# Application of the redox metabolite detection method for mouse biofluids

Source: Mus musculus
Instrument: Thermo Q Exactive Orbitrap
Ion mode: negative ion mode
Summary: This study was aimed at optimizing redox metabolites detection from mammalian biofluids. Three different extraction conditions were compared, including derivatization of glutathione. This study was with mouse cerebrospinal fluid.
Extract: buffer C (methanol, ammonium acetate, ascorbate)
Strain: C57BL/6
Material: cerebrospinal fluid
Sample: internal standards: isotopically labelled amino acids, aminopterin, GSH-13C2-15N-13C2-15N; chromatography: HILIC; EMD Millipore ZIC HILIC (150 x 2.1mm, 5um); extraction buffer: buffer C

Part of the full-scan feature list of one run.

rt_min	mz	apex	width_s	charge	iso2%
0.11	89.024	2.4e5	11	-	-
0.16	135.971	7.3e5	8	-	-
0.23	143.108	6.9e5	6	-	-
0.26	94.981	2.6e6	17	-	-
0.28	76.970	2.6e5	15	-	-
0.36	116.929	5.8e5	8	-	-
0.38	143.108	6.8e5	14	-	-
0.48	135.971	7.4e5	6	-	-
0.48	76.970	2.7e5	8	-	-
0.56	76.970	2.4e5	8	-	-
0.61	135.971	6.1e5	6	-	-
0.63	91.022	1.0e6	12	-	-
0.63	117.019	1.8e5	53	-	-
0.66	94.981	2.6e6	20	-	-
0.66	129.092	1.8e5	54	-	-
0.68	135.971	7.8e5	12	-	-
0.71	89.024	2.5e5	44	-	-
0.81	143.108	7.3e5	24	-	-
0.84	115.076	4.1e5	42	-	-
0.84	76.970	2.5e5	11	-	-
0.86	91.022	1.0e6	20	-	-
0.94	143.108	6.7e5	9	-	-
1.09	94.981	2.7e6	21	-	-
1.14	143.108	6.8e5	9	-	-
1.19	115.076	4.0e5	14	-	-
1.29	91.022	1.0e6	8	-	-
1.41	91.022	1.0e6	8	-	-
1.41	115.076	4.1e5	41	-	-
1.46	135.971	7.3e5	6	-	-
1.49	94.981	2.7e6	6	-	-
1.54	91.022	9.9e5	9	-	-
1.56	135.971	7.3e5	6	-	-
1.59	94.981	2.7e6	6	-	-
1.59	143.108	6.8e5	6	-	-
1.59	76.970	2.6e5	35	-	-
1.69	94.981	2.7e6	11	-	-
1.69	91.022	9.9e5	8	-	-
1.82	135.971	6.5e5	14	-	-
1.84	298.943	2.9e6	8	1	5
1.87	91.022	1.0e6	6	-	-
1.87	143.108	7.1e5	26	-	-
1.87	121.030	3.1e5	21	-	-
1.89	94.981	2.9e6	9	-	-
1.89	374.245	6.9e5	11	-	-
1.92	135.971	7.2e5	6	-	-
1.99	76.970	2.7e5	32	-	-
2.04	101.061	2.2e5	45	-	-
2.07	185.155	2.0e5	14	1	-
2.09	94.981	2.9e6	11	-	-
2.09	158.127	1.7e5	18	-	-
2.14	171.139	5.0e6	12	1	-
2.14	91.022	1.1e6	9	-	-
2.14	165.041	8.4e5	14	1	6
2.17	143.108	1.6e6	23	-	-
2.17	89.024	2.6e5	20	-	-
2.19	76.970	2.8e5	12	-	-
2.27	129.092	6.5e5	6	1	-
2.27	242.176	4.2e5	8	1	-
2.29	135.971	7.4e5	8	-	-
2.34	91.022	1.0e6	14	-	-
2.39	121.029	3.2e5	27	-	-
2.39	207.012	2.4e5	9	1	-
2.44	115.076	1.9e6	8	1	-
2.44	135.971	6.6e5	5	-	-
2.44	129.056	4.2e5	9	1	-
2.47	135.056	1.5e6	6	1	-
2.47	89.024	2.4e5	15	-	-
2.54	91.022	1.1e6	12	-	-
2.54	121.029	3.3e5	8	-	-
2.57	135.056	4.2e5	9	-	-
2.69	94.981	2.8e6	12	-	-
2.77	94.981	3.0e6	8	-	-
2.77	91.022	1.3e6	12	-	-
2.77	76.970	2.8e5	24	-	-
2.80	143.108	7.4e5	27	-	-
2.82	135.971	6.4e5	11	-	-
2.85	101.061	2.5e5	44	1	-
2.87	115.040	2.7e5	21	-	-
2.87	83.014	2.2e5	14	-	-
2.92	91.022	1.1e6	15	-	-
3.02	121.030	6.3e5	17	-	-
3.05	94.981	2.9e6	14	-	-
3.10	121.029	7.5e5	14	1	-
3.15	135.971	6.7e5	5	1	-
3.17	89.024	2.1e5	8	-	-
3.22	143.108	7.2e5	8	-	-
3.25	91.022	1.0e6	20	-	-
3.25	129.019	5.6e5	18	-	-
3.37	89.024	3.1e5	12	-	-
3.40	143.108	6.5e5	6	-	-
3.42	183.066	3.3e5	15	1	-
3.45	129.019	6.4e5	8	-	-
3.50	94.981	3.0e6	6	-	-
3.50	115.076	4.1e5	14	-	-
3.50	117.019	3.9e5	12	1	-
3.52	135.971	6.8e5	15	-	-
3.52	89.024	5.9e5	8	1	-
3.52	135.030	3.7e5	23	1	-
3.52	161.009	2.1e5	20	1	-
3.55	100.986	2.3e5	78	-	-
3.57	94.981	3.2e6	11	-	-
3.60	143.108	7.0e5	11	-	-
3.60	111.009	2.0e5	39	-	-
3.65	135.971	6.6e5	9	-	-
3.73	76.970	3.0e5	8	-	-
3.75	100.986	2.3e5	26	-	-
3.78	91.022	1.1e6	30	-	-
3.80	94.981	3.2e6	12	-	-
3.80	143.108	7.1e5	20	-	-
3.83	111.009	3.4e5	11	-	-
3.83	99.009	1.9e5	33	-	-
3.85	101.024	2.6e5	18	-	-
3.90	99.009	2.2e5	17	1	-
3.93	89.024	2.6e5	11	-	-
3.95	135.971	6.9e5	14	-	-
4.00	87.009	3.2e5	9	-	-
4.03	143.108	7.1e5	18	-	-
4.10	94.981	3.2e6	6	-	-
4.10	89.024	4.4e5	6	-	-
4.23	87.009	5.4e5	11	-	-
4.28	89.024	7.5e5	8	-	-
4.33	218.103	3.9e5	26	1	-
4.33	189.004	3.7e5	21	1	-
4.33	161.009	2.4e5	30	1	-
4.33	101.061	2.0e5	63	-	-
4.35	91.022	1.0e6	8	-	-
4.35	143.108	6.9e5	9	-	-
4.35	117.019	6.6e5	27	1	-
4.35	115.076	4.0e5	12	-	-
4.43	94.981	3.5e6	15	-	-
4.43	89.024	7.0e5	5	-	-
4.51	175.025	3.6e5	24	-	-
4.51	111.009	2.5e5	23	-	-
4.51	100.986	2.2e5	115	-	-
4.61	287.041	2.1e5	21	-	-
4.63	95.980	2.0e5	189	-	-
4.68	94.981	3.3e6	9	-	-
4.71	91.022	1.0e6	11	-	-
4.71	101.061	1.9e5	112	1	-
4.78	117.019	2.2e5	26	-	-
4.83	76.970	3.3e5	18	-	-
4.83	95.980	1.9e5	47	-	-
4.86	91.022	1.0e6	6	-	-
4.86	135.971	7.2e5	11	-	-
4.86	164.072	2.8e5	21	-	-
4.88	94.981	3.4e6	14	-	-
4.91	143.108	7.4e5	15	-	-
4.91	111.020	3.4e5	15	1	-
4.93	174.099	8.4e5	23	-	-
5.01	115.076	4.1e5	18	-	-
5.01	111.020	2.5e5	8	-	-
5.03	89.024	4.0e6	9	1	28
5.06	135.971	7.4e5	29	-	-
5.08	76.970	3.0e5	8	-	-
5.13	89.024	1.2e7	9	-	-
5.26	89.024	1.4e7	14	-	-
5.26	147.030	3.5e5	14	-	-
5.33	90.028	4.9e5	23	-	-
5.41	147.030	4.3e5	26	-	-
5.46	89.024	1.4e7	8	1	6
5.49	143.108	7.0e5	12	-	-
5.51	137.105	4.7e5	11	-	-
5.54	111.009	2.8e5	32	-	-
5.56	130.087	2.0e5	20	-	-
5.59	137.105	5.2e5	14	-	-
5.61	89.024	1.2e7	12	-	-
5.66	143.108	7.3e5	8	-	-
5.66	90.028	4.1e5	12	-	-
5.69	187.042	9.6e5	35	1	-
5.69	115.076	4.2e5	20	-	-
5.69	186.046	2.0e5	35	-	-
5.71	111.009	3.9e5	5	-	-
5.79	89.024	1.1e7	9	-	-
5.79	115.076	4.2e5	18	-	-
5.81	85.030	2.9e5	95	-	-
5.91	111.009	8.5e5	9	-	-
5.91	85.029	5.3e5	6	-	-
5.91	129.092	1.8e5	148	1	-
5.94	289.037	2.0e5	7	1	-
5.99	137.105	3.9e5	11	-	-
6.01	102.020	3.2e5	12	-	-
6.06	143.108	7.0e5	24	-	-
6.06	115.076	4.5e5	9	-	-
6.08	348.029	1.9e5	27	-	-
6.09	135.971	7.9e5	14	-	-
6.09	226.996	4.2e5	30	-	-
6.09	137.104	4.1e5	8	-	-
6.09	236.005	3.0e5	33	-	-
6.11	142.999	1.6e6	30	-	-
6.11	111.009	1.4e6	17	-	-
6.11	254.015	1.4e6	33	1	2
6.11	347.026	1.4e6	27	-	-
6.11	190.036	1.1e6	41	1	-
6.11	112.988	8.5e5	21	-	-
6.11	85.030	7.1e5	17	-	-
6.11	145.014	6.3e5	36	1	-
6.11	130.023	3.6e5	18	-	-
6.11	365.037	3.5e5	29	-	-
6.11	174.013	2.8e5	30	1	-
6.14	83.014	2.5e5	54	-	-
6.14	175.025	2.4e5	35	1	-
6.14	364.052	2.4e5	28	-	-
6.16	89.024	2.1e6	14	-	-
6.19	173.009	3.9e6	30	-	-
6.19	99.009	9.5e5	38	1	-
6.19	143.108	6.6e5	9	-	-
6.19	369.008	2.0e5	29	-	-
6.21	233.030	1.4e6	32	-	-
6.29	177.040	2.9e5	48	-	-
6.29	130.023	2.8e5	24	-	-
6.34	163.025	2.6e5	33	1	-
6.34	355.052	1.7e5	21	1	-
6.37	94.981	7.6e5	14	-	-
6.39	128.035	8.8e5	8	1	-
6.39	119.035	2.0e5	6	-	-
6.42	187.073	2.1e5	9	-	-
6.42	154.058	2.1e5	11	-	-
6.42	203.020	1.9e5	8	-	-
6.44	85.030	5.2e5	9	-	-
6.44	87.009	3.6e5	59	-	-
6.49	317.019	7.8e5	8	1	6
6.49	124.991	1.1e7	9	1	4
6.49	94.981	2.5e6	8	-	-
6.49	101.024	5.5e5	15	-	-
6.49	119.035	2.8e5	12	-	-
6.49	76.970	2.1e5	9	-	-
6.52	172.025	2.0e5	12	-	-
6.54	91.022	9.2e5	11	-	-
6.57	161.009	3.9e5	12	1	-
6.59	143.108	7.0e5	6	-	-
6.67	163.061	6.0e5	21	1	-
6.72	85.030	6.2e5	14	1	-
6.72	76.970	2.9e5	36	-	-
6.74	143.108	6.9e5	38	-	-
6.74	294.994	2.3e5	22	-	-
6.74	243.062	1.9e5	20	-	-
6.77	75.009	7.1e5	12	1	-
6.77	101.024	3.1e5	42	-	-
6.79	191.020	1.7e7	17	1	2
6.79	129.019	1.3e7	20	1	1
6.79	383.047	2.8e6	11	1	3
6.79	391.033	2.4e6	12	1	3
6.79	85.030	8.6e5	11	-	-
6.79	390.037	6.2e5	11	-	-
6.82	405.029	6.0e5	14	1	3
6.82	115.004	3.0e5	8	-	-
6.84	94.981	3.0e6	21	-	-
6.84	213.002	2.2e5	23	1	-
6.94	91.022	1.1e6	15	-	-
6.94	215.067	2.1e5	14	-	-
6.97	89.024	8.4e5	9	-	-
6.99	94.981	2.9e6	14	-	-
6.99	121.030	3.5e5	231	-	-
7.09	89.024	6.9e5	5	-	-
7.15	122.086	2.6e5	15	-	-
7.20	89.024	7.3e5	5	-	-
7.20	111.009	4.7e5	9	-	-
7.20	254.015	2.5e5	24	-	-
7.22	91.022	1.0e6	5	-	-
7.25	88.004	2.9e5	11	-	-
7.27	76.970	2.9e5	26	-	-
7.27	168.082	1.7e5	151	-	-
7.30	145.014	2.4e5	6	-	-
7.35	88.004	5.1e5	6	-	-
7.35	175.025	1.8e5	47	-	-
7.37	105.019	3.1e6	17	1	1
7.37	91.022	1.1e6	11	-	-
7.37	143.108	7.1e5	17	-	-
7.40	219.032	2.0e5	14	-	-
7.42	206.031	2.4e6	23	1	-
7.42	89.024	6.9e5	5	-	-
7.47	88.004	4.8e5	9	-	-
7.52	190.094	3.9e5	18	-	-
7.55	115.076	4.3e5	84	-	-
7.57	111.009	4.4e5	9	-	-
7.57	145.014	3.2e5	11	-	-
7.57	101.024	2.9e5	20	-	-
7.57	93.035	1.8e5	136	-	-
7.60	190.036	1.5e6	29	-	-
7.60	89.024	7.2e5	11	-	-
7.60	135.971	6.1e5	50	-	-
7.60	88.004	5.5e5	6	-	-
7.60	261.061	2.5e5	38	1	-
7.67	130.015	1.5e6	26	-	-
7.70	103.004	3.3e6	6	-	-
7.70	94.981	2.9e6	48	-	-
7.70	270.946	8.0e5	11	1	97
7.70	145.014	3.7e5	6	-	-
7.70	80.917	1.8e5	23	-	-
7.70	78.919	1.7e5	23	-	-
7.72	91.022	1.0e6	35	-	-
7.72	376.050	1.9e5	11	1	43
7.77	115.076	3.9e5	14	-	-
7.82	103.004	9.5e6	5	-	-
7.85	173.009	2.6e6	32	1	-
7.85	89.024	8.1e5	12	-	-
7.85	117.019	2.3e5	95	-	-
7.85	266.998	1.8e5	20	-	-
7.87	163.018	2.8e5	15	-	-
7.87	163.031	2.1e5	17	-	-
7.90	104.007	3.2e5	12	-	-
7.92	96.970	7.8e5	11	-	-
7.92	136.033	3.7e5	6	-	-
7.95	163.025	4.1e7	20	1	1
7.95	103.004	1.2e7	12	-	-
7.95	335.043	9.4e6	15	1	2
7.95	334.047	2.3e6	15	-	-
7.95	349.039	1.5e6	18	1	3
7.95	327.057	1.1e6	15	1	-
7.95	363.038	5.7e5	26	-	-
7.95	101.024	4.6e5	30	-	-
7.95	111.009	4.3e5	39	-	-
7.95	142.999	4.0e5	17	-	-
7.95	220.983	3.7e5	17	1	35
7.95	115.076	3.7e5	29	-	-
7.95	99.009	3.6e5	33	-	-
7.95	167.021	3.5e5	17	-	-
7.95	208.986	3.4e5	27	-	-
7.95	201.052	3.1e5	17	-	-
7.95	535.053	2.8e5	15	-	-
7.95	369.014	2.5e5	14	-	-
7.95	377.034	2.0e5	27	1	-
7.95	226.012	1.9e5	26	-	-
7.97	355.052	6.8e5	24	1	-
7.97	307.048	4.3e6	12	1	1
7.97	337.058	2.1e5	12	1	-
7.99	306.052	1.0e6	12	-	-
8.05	135.024	2.1e5	14	-	-
8.07	309.046	1.0e6	11	1	-
8.07	115.004	9.4e5	6	-	-
8.07	321.044	3.5e5	14	1	-
8.09	279.053	3.9e6	11	1	-
8.09	309.063	2.2e5	11	1	16
8.10	165.040	2.4e6	18	1	-
8.10	278.057	9.5e5	11	-	-
8.10	89.024	9.1e5	12	-	-
8.10	142.999	3.6e5	15	-	-
8.10	71.014	2.7e5	29	-	-
8.10	135.035	2.5e5	12	-	-
8.12	135.030	3.4e7	17	1	1
8.12	226.996	2.1e6	29	1	36
8.12	96.970	1.3e6	11	-	-
8.12	98.967	5.1e5	23	-	-
8.12	75.009	2.6e5	20	-	-
8.15	145.014	4.2e7	21	1	1
8.15	281.051	9.0e5	9	1	2
8.15	87.009	5.1e5	20	-	-
8.15	99.009	4.9e5	18	-	-
8.15	180.991	3.9e5	17	-	-
8.15	117.019	3.8e5	21	-	-
8.15	161.009	3.3e5	57	-	-
8.15	214.997	2.8e5	15	-	-
8.15	192.989	2.7e5	15	-	-
8.15	92.928	1.9e5	20	-	-
8.17	115.004	1.4e6	14	1	-
8.17	337.041	3.0e5	23	1	-
8.17	145.020	2.6e5	15	1	-
8.25	202.973	1.7e5	15	-	-
8.28	145.020	2.6e5	12	-	-
8.30	87.009	5.3e5	6	-	-
8.30	291.036	4.9e5	17	-	-
8.30	144.007	3.5e5	23	-	-
8.30	101.024	2.6e5	8	-	-
8.33	91.022	1.1e6	21	-	-
8.38	87.009	5.3e5	15	-	-
8.38	181.072	4.3e5	17	-	-
8.38	335.043	4.2e5	3	1	-
8.38	95.980	1.7e5	151	-	-
8.43	111.009	4.2e5	5	-	-
8.45	89.024	8.6e5	6	-	-
8.48	174.041	8.2e5	24	1	-
8.48	99.009	3.9e5	8	-	-
8.53	89.024	9.0e5	5	-	-
8.55	91.022	1.0e6	6	-	-
8.58	201.052	7.1e5	17	-	-
8.60	142.999	3.0e5	6	-	-
8.63	101.024	6.0e5	18	-	-
8.63	113.024	3.8e5	11	-	-
8.63	85.029	3.2e5	50	-	-
8.65	91.022	1.1e6	6	-	-
8.65	89.024	1.1e6	9	-	-
8.65	111.009	5.9e5	8	-	-
8.68	308.099	5.8e5	15	1	-
8.70	129.019	2.5e6	50	-	-
8.70	215.033	5.0e5	17	1	34
8.70	383.047	3.0e5	15	-	-
8.70	119.035	3.0e5	12	-	-
8.70	142.999	2.9e5	6	1	-
8.70	379.069	2.2e5	14	1	-
8.73	165.041	5.5e6	15	1	1
8.73	94.981	2.9e6	23	-	-
8.73	439.149	1.7e6	12	1	3
8.73	179.056	3.0e5	26	-	-
8.73	195.051	2.9e5	14	1	-
8.73	353.090	2.4e5	9	1	-
8.73	118.051	1.8e5	15	-	-
8.75	219.071	7.7e5	14	2	-
8.75	121.030	3.4e5	78	-	-
8.75	154.062	2.6e5	14	1	-
8.80	163.073	3.7e5	15	-	-
